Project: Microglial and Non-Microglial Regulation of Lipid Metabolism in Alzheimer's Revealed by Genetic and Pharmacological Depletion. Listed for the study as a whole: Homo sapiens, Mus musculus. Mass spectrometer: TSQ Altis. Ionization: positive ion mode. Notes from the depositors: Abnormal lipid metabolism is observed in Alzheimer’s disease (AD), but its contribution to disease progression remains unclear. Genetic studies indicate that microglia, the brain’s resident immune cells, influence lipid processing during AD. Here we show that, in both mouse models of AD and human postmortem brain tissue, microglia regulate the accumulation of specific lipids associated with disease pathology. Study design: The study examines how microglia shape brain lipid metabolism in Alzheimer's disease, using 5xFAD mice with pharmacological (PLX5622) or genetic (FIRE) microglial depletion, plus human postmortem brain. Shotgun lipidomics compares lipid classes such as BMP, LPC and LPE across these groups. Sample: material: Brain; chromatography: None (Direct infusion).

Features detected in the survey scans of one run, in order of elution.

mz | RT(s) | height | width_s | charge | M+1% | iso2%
959.2 | 404 | 2.7e5 | 21 | - | - | -
642.2 | 404 | 2.5e5 | 5 | - | - | -
901.0 | 404 | 2.0e5 | 11 | - | - | -
836.2 | 404 | 3.4e5 | 7 | - | - | -
862.0 | 404 | 3.2e5 | 10 | - | - | -
926.6 | 404 | 3.2e5 | 6 | - | - | -
687.4 | 404 | 3.1e5 | 10 | - | - | -
896.1 | 404 | 3.1e5 | 6 | - | - | -
640.0 | 404 | 2.9e5 | 3 | - | - | -
718.0 | 404 | 2.8e5 | 8 | - | - | -
955.8 | 404 | 2.7e5 | 7 | - | - | -
667.8 | 404 | 2.3e5 | 16 | - | - | -
610.0 | 404 | 2.3e5 | 13 | - | - | -
724.9 | 404 | 2.2e5 | 6 | - | - | -
803.9 | 404 | 2.2e5 | 5 | - | - | -
917.4 | 405 | 2.8e5 | 10 | - | - | -
995.0 | 405 | 2.8e5 | 14 | - | - | -
720.9 | 405 | 2.4e5 | 12 | - | - | -
752.9 | 406 | 2.8e5 | 3 | - | - | -
716.1 | 406 | 1.9e5 | 6 | - | - | -
936.6 | 407 | 3.7e5 | 33 | 1 | 68 | -
891.2 | 407 | 3.2e5 | 10 | - | - | -
872.7 | 407 | 3.1e5 | 27 | - | - | -
749.5 | 407 | 3.0e5 | 12 | - | - | -
950.8 | 407 | 2.6e5 | 6 | - | - | -
650.5 | 407 | 2.6e5 | 14 | - | - | -
914.1 | 408 | 3.6e5 | 14 | - | - | -
954.6 | 408 | 3.5e5 | 65 | - | - | -
663.6 | 408 | 3.3e5 | 17 | - | - | -
900.3 | 408 | 3.0e5 | 6 | - | - | -
965.0 | 408 | 3.0e5 | 5 | - | - | -
905.8 | 408 | 2.8e5 | 10 | - | - | -
919.0 | 408 | 2.6e5 | 5 | - | - | -
750.0 | 408 | 2.9e5 | 18 | - | - | -
648.8 | 408 | 2.8e5 | 25 | - | - | -
963.9 | 408 | 2.8e5 | 18 | - | - | -
920.0 | 408 | 2.6e5 | 15 | - | - | -
686.2 | 408 | 2.5e5 | 8 | - | - | -
613.7 | 408 | 1.9e5 | 4 | - | - | -
984.8 | 409 | 3.1e5 | 6 | - | - | -
959.4 | 409 | 2.2e5 | 6 | - | - | -
873.8 | 410 | 2.2e5 | 8 | - | - | -
727.9 | 410 | 1.6e5 | 6 | - | - | -
991.1 | 411 | 3.2e5 | 20 | - | - | -
732.2 | 411 | 3.1e5 | 8 | - | - | -
733.0 | 411 | 2.5e5 | 21 | - | - | -
631.9 | 411 | 2.1e5 | 6 | - | - | -
821.9 | 412 | 3.7e5 | 9 | - | - | -
718.6 | 412 | 2.6e5 | 42 | - | - | -
932.9 | 412 | 2.5e5 | 9 | - | - | -
751.0 | 412 | 2.5e5 | 13 | - | - | -
687.0 | 412 | 2.4e5 | 10 | - | - | -
871.0 | 412 | 2.5e5 | 11 | - | - | -
706.0 | 412 | 2.5e5 | 9 | - | - | -
802.2 | 413 | 3.5e5 | 5 | - | - | -
872.3 | 413 | 3.5e5 | 10 | - | - | -
991.7 | 413 | 3.3e5 | 5 | - | - | -
958.5 | 413 | 3.2e5 | 17 | - | - | -
676.8 | 413 | 3.0e5 | 13 | - | - | -
762.8 | 414 | 3.0e5 | 5 | - | - | -
664.0 | 414 | 2.1e5 | 6 | - | - | -
863.1 | 416 | 3.1e5 | 5 | - | - | -
